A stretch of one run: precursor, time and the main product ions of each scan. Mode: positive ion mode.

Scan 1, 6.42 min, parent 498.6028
abundant: m/z 498.6064
less abundant: m/z 133.0856 / 144.0762 / 166.0897 / 496.6003 / 496.9387
low abundance: m/z 102.0663 / 124.0782 / 146.0928 / 155.0994 / 177.1118 / 188.1023 / 191.7676 / 210.1167 / 221.1371 / 232.1291 / 235.7935 / 250.8020 / 254.1427 / 265.1439 / 265.1643 / 276.1564 / 279.8178 / 309.1742 / 491.2810 / 491.9460 / 492.2757

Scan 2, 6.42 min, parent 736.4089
abundant: m/z 736.4125
less abundant: m/z 133.0857 / 144.0765 / 166.0898 / 177.1120 / 188.1028 / 733.9382 / 734.4399
low abundance: m/z 102.0665 / 113.0592 / 117.0932 / 124.0806 / 134.0898 / 157.0859 / 175.0959 / 210.1165 / 219.1222 / 221.1387 / 232.1293 / 254.1435 / 265.1639 / 276.1562 / 309.1888 / 554.9326 / 725.4238 / 725.9224 / 733.4050 / 734.4919

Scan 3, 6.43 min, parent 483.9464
abundant: m/z 124.0799 / 133.0853 / 144.0763 / 166.0900 / 177.1120 / 188.1029
less abundant: m/z 102.0666 / 131.0704 / 134.0891 / 146.0933 / 155.0986 / 168.1064 / 190.1202 / 199.1255 / 210.1165 / 221.1379 / 232.1290 / 243.1503 / 254.1423 / 257.8170 / 265.1636 / 276.1549 / 301.8437 / 482.2552
low abundance: m/z 117.0905 / 287.1691 / 394.2956 / 481.2600

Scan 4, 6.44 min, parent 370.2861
abundant: m/z 370.2897
less abundant: m/z 129.1015 / 147.1125 / 190.0672 / 294.8940 / 364.2865 / 364.9549 / 367.1357
low abundance: m/z 97.0996 / 117.0900 / 129.0543 / 130.0855 / 133.0837 / 191.0724 / 199.0128 / 218.0646 / 257.1988 / 260.1952 / 289.2187 / 290.2243 / 293.0002 / 295.2278 / 312.2890 / 336.2285 / 358.9460 / 365.2881 / 367.2020 / 368.2001

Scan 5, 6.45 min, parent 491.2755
abundant: m/z 102.0663 / 124.0800 / 133.0853 / 155.0986 / 177.1122
less abundant: m/z 111.0713 / 131.0696 / 144.0758 / 146.0928 / 166.0900 / 168.1072 / 188.1023 / 199.1251 / 221.1385 / 243.1517 / 258.0559 / 265.1646
low abundance: m/z 117.0897 / 134.0888 / 175.0958 / 178.1149 / 190.1205 / 210.1167 / 232.1293 / 254.1431 / 287.1783 / 309.1912 / 491.2782

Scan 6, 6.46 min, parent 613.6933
abundant: m/z 133.0854 / 177.1123
less abundant: m/z 113.0587 / 131.0691 / 134.0900 / 155.0972 / 175.0963 / 188.1017 / 199.1240 / 221.1394 / 239.1488 / 283.1731 / 327.2002 / 331.1733 / 371.2270 / 415.2531 / 434.8314 / 459.2821 / 503.3019 / 547.3320 / 613.6987
low abundance: m/z 135.0894 / 166.0899 / 265.1652 / 309.1899 / 419.2307 / 435.3370 / 507.2790

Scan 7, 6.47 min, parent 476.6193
abundant: m/z 102.0664 / 124.0801 / 133.0851 / 146.0928 / 155.0989 / 177.1126
less abundant: m/z 111.0718 / 131.0684 / 134.0881 / 168.1071 / 199.1254 / 221.1389 / 243.1516 / 265.1675
low abundance: m/z 103.0387 / 117.0917 / 144.0750 / 161.1171 / 190.0678 / 197.1285 / 232.1267 / 279.8417 / 309.1890 / 353.2128 / 355.1970 / 370.2899 / 394.3011 / 434.8335

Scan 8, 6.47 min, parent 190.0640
abundant: m/z 115.0529 / 142.0645 / 160.0208
less abundant: m/z 107.0479 / 116.0574 / 117.0573 / 143.0703 / 144.0785 / 163.0857 / 164.1069 / 175.0453
low abundance: m/z 97.9691 / 105.0679 / 107.0096 / 114.0913 / 117.9334 / 118.0610 / 118.9390 / 120.0862 / 128.9386 / 131.0708 / 135.0428 / 142.0968 / 150.1237 / 151.0024 / 156.0794 / 157.0869 / 176.1078

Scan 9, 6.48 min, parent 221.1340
abundant: m/z 115.0532 / 142.0642 / 190.0689
less abundant: m/z 116.0568 / 117.0554 / 134.9555 / 143.0701 / 160.0218 / 165.0700 / 175.0453 / 189.0704 / 191.0856 / 192.0910
low abundance: m/z 101.1059 / 105.0700 / 129.1030 / 130.1047 / 144.0735 / 157.0864 / 161.0238 / 192.0675 / 193.0968 / 193.1273 / 203.0839

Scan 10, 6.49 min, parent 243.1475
abundant: m/z 98.0581 / 120.0435 / 120.0793 / 129.1013 / 154.0730 / 162.9725
less abundant: m/z 95.0846 / 99.0072 / 99.0233 / 103.0537 / 104.0482 / 104.9936 / 105.0118 / 105.0683 / 112.0244 / 116.0508 / 117.0347 / 123.0908 / 132.0419 / 136.0744 / 138.0545 / 139.0844 / 152.0480 / 153.8954 / 166.9978 / 168.9164 / 191.9797 / 220.0856

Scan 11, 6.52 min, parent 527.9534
abundant: m/z 133.0852 / 144.0764 / 166.0899 / 177.1123 / 188.1033 / 527.9570
less abundant: m/z 102.0661 / 124.0799 / 134.0884 / 146.0934 / 155.0982 / 168.1068 / 199.1253 / 210.1161 / 221.1380 / 232.1299 / 243.1513 / 254.1419 / 265.1639 / 276.1558 / 525.9509 / 526.2984
low abundance: m/z 117.0900 / 131.0691 / 175.0957 / 287.1681 / 298.1677 / 520.6292

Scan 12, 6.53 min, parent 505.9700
abundant: m/z 102.0661 / 124.0798 / 133.0853 / 155.0985 / 177.1118 / 199.1255 / 221.1382
less abundant: m/z 111.0714 / 134.0888 / 146.0929 / 168.1074 / 243.1521 / 265.1660
low abundance: m/z 113.0589 / 117.0911 / 131.0707 / 161.1182 / 166.0900 / 175.0964 / 178.1149 / 190.1214 / 309.1912

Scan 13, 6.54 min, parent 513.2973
abundant: m/z 133.0853 / 144.0760 / 166.0900 / 177.1127 / 188.1031 / 221.1386
less abundant: m/z 102.0665 / 103.0382 / 124.0798 / 131.0697 / 134.0889 / 146.0931 / 155.0980 / 168.1069 / 190.1193 / 199.1246 / 210.1157 / 232.1294 / 243.1524 / 254.1427 / 257.8142 / 265.1643 / 276.1558 / 281.1023 / 287.1696 / 298.1694 / 301.8424 / 309.1912

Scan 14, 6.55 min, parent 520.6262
abundant: m/z 102.0663 / 124.0799 / 133.0853 / 155.0986 / 177.1122 / 199.1254 / 221.1384
less abundant: m/z 131.0694 / 134.0881 / 146.0932 / 168.1069 / 190.1199 / 243.1513 / 265.1640
low abundance: m/z 111.0720 / 117.0904 / 144.0767 / 166.0890 / 175.0965 / 178.1156 / 188.1030 / 210.1172 / 212.1310 / 222.1414 / 232.1281 / 287.1779 / 309.1924 / 520.6293

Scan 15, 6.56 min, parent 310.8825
abundant: m/z 129.1015 / 310.8851
less abundant: m/z 95.0843 / 97.0979 / 119.0001 / 119.0846 / 128.0737 / 130.0858 / 130.1055 / 136.9745 / 147.1124 / 149.0245 / 153.0242 / 158.9787 / 189.1385 / 201.1200 / 212.2027 / 236.9902 / 240.1700 / 255.1570 / 257.1938 / 266.2061 / 290.8696 / 291.2051 / 295.2249 / 296.8716 / 299.2049 / 302.2101

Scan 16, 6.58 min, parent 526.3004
abundant: m/z 124.0795 / 133.0851 / 144.0762 / 166.0894 / 177.1120 / 188.1034 / 221.1384
less abundant: m/z 102.0658 / 103.0384 / 117.0899 / 146.0929 / 155.0984 / 168.1063 / 175.0953 / 178.1145 / 190.1195 / 199.1253 / 210.1168 / 232.1288 / 243.1503 / 254.1418 / 265.1641 / 276.1546 / 287.1704 / 309.1918 / 387.2604 / 387.7628 / 526.3041

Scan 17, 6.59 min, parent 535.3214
abundant: m/z 102.0663 / 124.0799 / 133.0853 / 155.0983 / 177.1123 / 199.1254 / 221.1384
less abundant: m/z 131.0694 / 134.0886 / 146.0930 / 168.1063 / 190.1199 / 243.1516 / 265.1647 / 309.1914
low abundance: m/z 111.0713 / 117.0907 / 144.0763 / 166.0914 / 175.0958 / 178.1157 / 188.1034 / 210.1167 / 212.1329 / 279.8394 / 287.1761 / 397.2444

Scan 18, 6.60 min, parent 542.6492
abundant: m/z 133.0852 / 144.0762 / 166.0901 / 177.1122 / 188.1035 / 221.1389
less abundant: m/z 102.0665 / 117.0902 / 124.0800 / 131.0695 / 134.0885 / 146.0936 / 155.0990 / 168.1063 / 175.0969 / 199.1255 / 210.1162 / 232.1289 / 243.1506 / 254.1423 / 265.1644 / 276.1566 / 287.1697 / 298.1701 / 309.1927
low abundance: m/z 178.1156 / 222.1396 / 331.1926

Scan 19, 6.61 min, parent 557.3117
abundant: m/z 133.0853 / 144.0762 / 166.0901 / 177.1122 / 188.1033 / 557.3085
less abundant: m/z 102.0665 / 117.0894 / 124.0799 / 131.0701 / 134.0881 / 146.0934 / 155.0984 / 168.1069 / 190.1198 / 199.1246 / 210.1163 / 221.1383 / 232.1283 / 243.1509 / 254.1417 / 265.1647 / 276.1558 / 287.1691 / 301.8438 / 555.6550
low abundance: m/z 298.1688 / 555.3028

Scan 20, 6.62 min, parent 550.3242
abundant: m/z 102.0663 / 133.0853 / 155.0986 / 177.1122 / 199.1252 / 221.1384
less abundant: m/z 124.0798 / 146.0932 / 168.1065 / 188.1033 / 243.1518 / 265.1645 / 309.1903
low abundance: m/z 111.0717 / 117.0904 / 131.0705 / 134.0883 / 144.0760 / 166.0905 / 175.0962 / 178.1154 / 190.1198 / 210.1174 / 219.1228 / 232.1308 / 287.1779 / 353.2165 / 550.3320

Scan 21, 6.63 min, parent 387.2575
abundant: m/z 180.0387
less abundant: m/z 116.0931 / 129.1010 / 136.9748 / 181.0408 / 182.0346 / 220.0875 / 259.0060 / 292.0911 / 387.2599
low abundance: m/z 108.9994 / 115.0854 / 130.0845 / 147.1124 / 149.0230 / 154.9845 / 205.0992 / 214.9904 / 217.0860 / 221.0930 / 228.1455 / 230.9602 / 248.9725 / 257.1978 / 293.0955 / 296.1756 / 308.9750 / 310.1037

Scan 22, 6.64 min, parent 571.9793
abundant: m/z 133.0852 / 144.0762 / 166.0900 / 177.1120 / 188.1030 / 210.1160 / 571.9832
less abundant: m/z 102.0663 / 117.0900 / 124.0796 / 131.0701 / 134.0882 / 146.0933 / 155.0985 / 168.1071 / 199.1242 / 221.1386 / 232.1291 / 243.1498 / 254.1423 / 265.1647 / 276.1568 / 287.1700 / 298.1687 / 435.8406 / 564.9907 / 569.9785 / 570.3278

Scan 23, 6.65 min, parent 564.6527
abundant: m/z 102.0662 / 124.0798 / 133.0854 / 155.0987 / 177.1123 / 199.1251 / 221.1386
less abundant: m/z 117.0902 / 131.0698 / 134.0880 / 146.0932 / 166.0903 / 168.1068 / 190.1201 / 243.1514 / 265.1647 / 309.1905 / 435.8407 / 436.3443
low abundance: m/z 111.0719 / 144.0763 / 175.0966 / 178.1154 / 188.1035 / 210.1166 / 232.1294 / 287.1782 / 353.2158

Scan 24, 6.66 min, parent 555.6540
abundant: m/z 124.0801 / 133.0853 / 177.1127 / 435.8412
less abundant: m/z 102.0669 / 103.0370 / 117.0908 / 144.0768 / 146.0937 / 155.0988 / 166.0901 / 168.1068 / 175.0971 / 188.1026 / 199.1251 / 210.1150 / 221.1379 / 232.1304 / 243.1501 / 254.1432 / 265.1644 / 276.1551 / 287.1735 / 298.1689 / 428.8327 / 436.3419 / 436.8441
low abundance: m/z 134.0872

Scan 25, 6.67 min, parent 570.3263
abundant: m/z 102.0666 / 133.0853 / 144.0764 / 166.0894 / 177.1122 / 188.1031 / 221.1384
less abundant: m/z 117.0900 / 124.0795 / 131.0697 / 134.0884 / 146.0932 / 155.0984 / 168.1068 / 178.1164 / 190.1192 / 199.1252 / 210.1164 / 232.1286 / 243.1499 / 254.1430 / 257.8165 / 265.1638 / 276.1561 / 287.1703 / 301.8423 / 435.8404 / 436.3422

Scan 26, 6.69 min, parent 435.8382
abundant: m/z 435.8416
less abundant: m/z 102.0667 / 124.0797 / 129.1016 / 133.0854 / 147.1126 / 177.1125 / 257.1971 / 275.2080 / 426.8368 / 427.3368
low abundance: m/z 101.1064 / 130.0862 / 144.0766 / 146.0939 / 155.0991 / 168.1070 / 221.1380 / 279.0363 / 312.2882 / 313.2935 / 322.7441 / 357.0471 / 385.2914 / 403.3029 / 417.8323 / 418.3281 / 427.8390

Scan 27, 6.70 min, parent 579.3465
abundant: m/z 124.0799 / 133.0852 / 155.0985 / 177.1121 / 199.1250 / 221.1385
less abundant: m/z 102.0664 / 111.0712 / 117.0900 / 131.0693 / 134.0881 / 146.0932 / 166.0895 / 168.1072 / 243.1513 / 265.1650 / 303.0988 / 309.1914 / 435.8423
low abundance: m/z 103.0370 / 175.0959 / 178.1150 / 188.1030 / 190.1199 / 219.1226 / 287.1759 / 353.2170 / 436.3439

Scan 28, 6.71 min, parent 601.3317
abundant: m/z 133.0854 / 144.0762 / 166.0899 / 177.1120 / 188.1033 / 210.1162 / 221.1382 / 601.3358
less abundant: m/z 102.0665 / 117.0897 / 124.0798 / 134.0884 / 146.0935 / 155.0985 / 168.1075 / 199.1245 / 232.1288 / 243.1501 / 254.1420 / 265.1650 / 276.1549 / 287.1704 / 298.1680 / 301.8428 / 599.6807
low abundance: m/z 175.0959 / 309.1899 / 435.8409

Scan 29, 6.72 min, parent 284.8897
abundant: m/z 220.0881 / 221.0921
less abundant: m/z 129.1016 / 192.0934 / 193.0969 / 203.0843 / 204.0922 / 205.1014 / 206.1040 / 235.1120 / 236.1160 / 263.1056 / 275.2082 / 281.0993
low abundance: m/z 95.0842 / 130.0864 / 144.0808 / 147.1119 / 191.0851 / 195.0629 / 201.0210 / 211.1449 / 243.1819 / 246.0718 / 259.1931 / 266.2045 / 280.2189 / 282.1056

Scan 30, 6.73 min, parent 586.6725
abundant: m/z 124.0800 / 133.0852 / 144.0759 / 146.0939 / 166.0903 / 177.1123 / 303.1002
less abundant: m/z 102.0663 / 103.0375 / 131.0689 / 134.0877 / 155.0987 / 167.0863 / 168.1065 / 188.1030 / 190.1206 / 199.1259 / 210.1163 / 221.1398 / 232.1292 / 243.1491 / 254.1425 / 265.1649 / 287.1694 / 304.1050 / 309.1918 / 435.8395 / 459.8422

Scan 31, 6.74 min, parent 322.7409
abundant: m/z 129.1013 / 144.0803
less abundant: m/z 102.0349 / 115.0537 / 117.0691 / 134.9775 / 145.0652 / 145.0839 / 147.1123 / 149.0736 / 152.9459 / 162.9728 / 163.0746 / 203.0448 / 221.0478 / 225.1397 / 243.1139 / 257.1979 / 269.0930 / 320.1447
low abundance: m/z 115.0888 / 116.9672 / 136.0322 / 143.1596 / 152.0703 / 223.0929 / 314.2339 / 321.2282

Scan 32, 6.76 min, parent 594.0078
abundant: m/z 124.0802 / 133.0852 / 155.0984 / 177.1122 / 199.1253 / 221.1376
less abundant: m/z 102.0664 / 111.0716 / 131.0695 / 134.0900 / 146.0933 / 166.0897 / 168.1062 / 178.1153 / 210.1169 / 243.1512 / 265.1656 / 309.1921 / 471.8525 / 472.3527
low abundance: m/z 103.0372 / 117.0906 / 159.1015 / 175.0978 / 188.1051 / 287.1770 / 353.2139 / 591.3131

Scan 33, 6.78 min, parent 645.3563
abundant: m/z 133.0854 / 166.0900 / 177.1124 / 645.3594
less abundant: m/z 102.0665 / 124.0802 / 144.0763 / 146.0929 / 155.0983 / 168.1069 / 188.1029 / 199.1255 / 210.1160 / 221.1383 / 232.1292 / 254.1425 / 265.1644 / 643.3544 / 643.7065
low abundance: m/z 117.0909 / 134.0887 / 221.1165 / 243.1499 / 276.1557 / 279.8191 / 298.1682 / 309.1922 / 638.0339

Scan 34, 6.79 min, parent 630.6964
abundant: m/z 133.0855 / 144.0765 / 166.0904 / 177.1122 / 188.1030 / 221.1391
less abundant: m/z 102.0661 / 117.0899 / 124.0805 / 134.0881 / 146.0936 / 155.0989 / 168.1078 / 190.1196 / 199.1256 / 210.1161 / 232.1297 / 243.1508 / 254.1427 / 257.8162 / 265.1651 / 276.1560 / 301.8436 / 309.1935
low abundance: m/z 287.1721 / 298.1692 / 302.1761 / 629.0264

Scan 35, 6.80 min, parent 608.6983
abundant: m/z 124.0792 / 133.0853 / 155.0985 / 177.1125 / 199.1251 / 221.1378
less abundant: m/z 102.0664 / 117.0889 / 131.0689 / 134.0894 / 144.0769 / 145.0737 / 146.0931 / 166.0905 / 168.1064 / 188.1024 / 190.1203 / 210.1159 / 232.1307 / 233.1263 / 243.1513 / 265.1650 / 309.1902 / 471.8482 / 480.1409 / 535.1807 / 583.1857
low abundance: m/z 512.1125

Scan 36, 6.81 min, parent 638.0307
abundant: m/z 124.0798 / 133.0854 / 155.0985 / 177.1120 / 199.1252 / 221.1383
less abundant: m/z 102.0662 / 117.0904 / 131.0697 / 134.0886 / 144.0760 / 146.0932 / 166.0900 / 168.1070 / 175.0967 / 188.1030 / 190.1193 / 210.1157 / 243.1511 / 265.1644 / 287.1778 / 309.1899
low abundance: m/z 161.1174 / 178.1155 / 232.1293 / 254.1427 / 279.8384 / 353.2147

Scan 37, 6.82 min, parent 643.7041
abundant: m/z 133.0853 / 144.0763 / 166.0899 / 177.1121 / 188.1032 / 221.1387
less abundant: m/z 102.0662 / 117.0904 / 124.0798 / 131.0695 / 134.0890 / 146.0926 / 155.0985 / 168.1072 / 175.0966 / 199.1255 / 210.1162 / 232.1297 / 243.1501 / 254.1422 / 257.8175 / 265.1637 / 276.1556 / 287.1732 / 301.8426 / 309.1907 / 643.7056
low abundance: m/z 178.1158

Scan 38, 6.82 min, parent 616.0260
abundant: m/z 102.0661 / 124.0798 / 133.0853 / 144.0753 / 146.0922 / 166.0897 / 177.1125 / 221.1395
less abundant: m/z 103.0370 / 123.0596 / 145.0716 / 147.1110 / 155.0963 / 167.0900 / 168.1068 / 188.1027 / 190.1204 / 199.1269 / 232.1288 / 235.7939 / 243.1503 / 265.1649 / 287.1770 / 384.0452 / 481.1479 / 612.1840 / 612.2481 / 613.1771

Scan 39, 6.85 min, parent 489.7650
abundant: m/z 102.0662 / 124.0798 / 133.0852 / 155.0983 / 177.1120
less abundant: m/z 144.0761 / 146.0931 / 168.1063 / 190.1195 / 199.1251 / 221.1380 / 243.1515 / 265.1645
low abundance: m/z 111.0716 / 117.0900 / 131.0697 / 134.0889 / 166.0901 / 175.0959 / 178.1152 / 188.1028 / 210.1169 / 212.1339 / 279.8397 / 309.1913

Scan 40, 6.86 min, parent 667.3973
abundant: m/z 133.0854 / 155.0986 / 177.1120 / 199.1254 / 221.1387
less abundant: m/z 102.0664 / 117.0901 / 124.0799 / 134.0885 / 144.0764 / 146.0929 / 166.0897 / 168.1066 / 175.0966 / 188.1026 / 190.1197 / 210.1153 / 243.1512 / 254.1422 / 265.1647 / 287.1776 / 309.1920
low abundance: m/z 131.0698 / 178.1160 / 212.1329 / 232.1285 / 353.2183 / 667.3943

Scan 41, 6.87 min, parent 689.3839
abundant: m/z 133.0852 / 144.0762 / 166.0897 / 177.1120 / 689.3869
less abundant: m/z 102.0665 / 117.0898 / 124.0796 / 131.0694 / 146.0938 / 155.0985 / 175.0965 / 188.1031 / 199.1238 / 210.1159 / 221.1182 / 221.1384 / 232.1295 / 243.1507 / 254.1423 / 265.1646 / 276.1555 / 298.1689 / 687.7335
low abundance: m/z 168.1078 / 190.1202 / 309.1855 / 687.3799

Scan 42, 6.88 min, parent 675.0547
abundant: m/z 133.0851 / 144.0756 / 166.0902 / 177.1116 / 188.1034 / 221.1386 / 675.0467
less abundant: m/z 102.0661 / 117.0895 / 124.0801 / 131.0703 / 146.0927 / 155.0981 / 168.1078 / 199.1248 / 210.1163 / 232.1290 / 243.1502 / 254.1433 / 257.8168 / 261.1614 / 265.1638 / 276.1550 / 287.1690 / 301.8410 / 309.1904 / 392.2537 / 673.3976

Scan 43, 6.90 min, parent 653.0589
abundant: m/z 133.0854 / 155.0991 / 177.1124 / 221.1378
less abundant: m/z 102.0658 / 111.0709 / 117.0886 / 124.0800 / 131.0708 / 144.0732 / 145.0712 / 146.0935 / 166.0900 / 168.1072 / 190.1209 / 199.1256 / 210.1175 / 222.1382 / 233.1258 / 243.1498 / 265.1654 / 287.1797 / 309.6957 / 650.3677
low abundance: m/z 167.0858 / 188.1044 / 195.1223 / 309.1919

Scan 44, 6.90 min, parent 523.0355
abundant: m/z 102.0663 / 124.0798 / 133.0852 / 155.0984 / 177.1121
less abundant: m/z 131.0694 / 134.0891 / 144.0762 / 146.0933 / 166.0899 / 168.1065 / 188.1028 / 190.1208 / 199.1253 / 210.1162 / 221.1384 / 243.1517 / 265.1644 / 523.0385
low abundance: m/z 111.0721 / 117.0899 / 175.0966 / 178.1152 / 212.1336 / 232.1293 / 254.1421 / 276.1555 / 309.1913

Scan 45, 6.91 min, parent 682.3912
abundant: m/z 124.0798 / 133.0854 / 155.0985 / 177.1122 / 199.1250 / 221.1381 / 243.1517
less abundant: m/z 102.0664 / 111.0712 / 117.0896 / 131.0698 / 134.0890 / 144.0761 / 146.0930 / 166.0897 / 168.1061 / 175.0961 / 188.1026 / 190.1199 / 210.1154 / 265.1651 / 287.1780 / 309.1905
low abundance: m/z 161.1169 / 219.1212 / 222.1425 / 232.1299 / 353.2171

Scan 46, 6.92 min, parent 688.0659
abundant: m/z 133.0853 / 166.0898 / 177.1118 / 188.1030 / 210.1155 / 221.1390
less abundant: m/z 102.0665 / 117.0913 / 124.0803 / 131.0692 / 134.0884 / 144.0767 / 146.0927 / 155.0989 / 161.1176 / 168.1071 / 190.1200 / 199.1249 / 232.1286 / 243.1502 / 254.1418 / 265.1662 / 276.1567 / 287.1678 / 301.8429 / 309.1929 / 316.8560 / 688.0731

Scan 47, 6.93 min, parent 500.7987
abundant: m/z 102.0662 / 124.0801 / 133.0849 / 146.0934 / 177.1126
less abundant: m/z 117.0902 / 131.0697 / 144.0760 / 155.0989 / 160.0421 / 168.1069 / 175.0979 / 188.1028 / 199.1244 / 221.1387 / 225.1191 / 243.1493 / 265.1653 / 482.3592
low abundance: m/z 134.0890 / 146.0267 / 147.0977 / 166.0900 / 178.1151 / 190.1209 / 212.1349 / 232.1297 / 287.1769

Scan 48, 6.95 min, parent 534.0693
abundant: m/z 102.0662 / 124.0798 / 133.0853 / 146.0930 / 155.0985 / 177.1120 / 221.1382
less abundant: m/z 131.0698 / 134.0885 / 144.0762 / 166.0900 / 168.1066 / 188.1032 / 190.1197 / 199.1250 / 243.1516 / 265.1647 / 309.1903
low abundance: m/z 111.0721 / 117.0900 / 175.0966 / 178.1157 / 210.1169 / 212.1324 / 232.1285 / 254.1435 / 279.8400 / 287.1758

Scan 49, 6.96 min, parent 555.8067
abundant: m/z 102.0662 / 124.0798 / 133.0852 / 144.0762 / 166.0898 / 177.1122 / 555.8072
less abundant: m/z 117.0906 / 134.0890 / 146.0931 / 155.0983 / 168.1063 / 188.1033 / 199.1254 / 210.1158 / 221.1185 / 221.1378 / 232.1297 / 235.7919 / 243.1500 / 254.1423 / 265.1640 / 276.1559 / 554.3032
low abundance: m/z 131.0705 / 190.1192 / 279.8195 / 309.1718

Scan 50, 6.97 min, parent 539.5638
abundant: m/z 102.0663 / 124.0798 / 133.0854 / 155.0980 / 177.1120
less abundant: m/z 117.0896 / 131.0695 / 144.0763 / 146.0928 / 166.0900 / 168.1069 / 175.0959 / 188.1031 / 190.1200 / 199.1252 / 210.1157 / 221.1382 / 232.1296 / 243.1499 / 254.1420 / 265.1647 / 287.1683
low abundance: m/z 134.0889 / 178.1142 / 276.1570 / 301.8425 / 309.1913 / 476.3092

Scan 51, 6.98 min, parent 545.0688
abundant: m/z 102.0662 / 124.0798 / 133.0852 / 146.0931 / 155.0984 / 177.1122
less abundant: m/z 117.0902 / 131.0692 / 134.0888 / 144.0762 / 166.0897 / 168.1066 / 188.1033 / 190.1196 / 199.1251 / 221.1385 / 243.1511 / 265.1644 / 309.1910
low abundance: m/z 111.0720 / 175.0967 / 178.1156 / 210.1158 / 212.1323 / 232.1293 / 279.8407 / 353.2173 / 541.3132

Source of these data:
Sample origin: Photorhabdus or Xenorhabdus
Mass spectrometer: impact
Preparation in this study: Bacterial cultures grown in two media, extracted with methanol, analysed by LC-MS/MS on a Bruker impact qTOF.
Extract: methanol
Material: bacterial culture extract
Method: Bruker impact qTOF LC-MS/MS
Dataset: PhotoXeno Thai screen
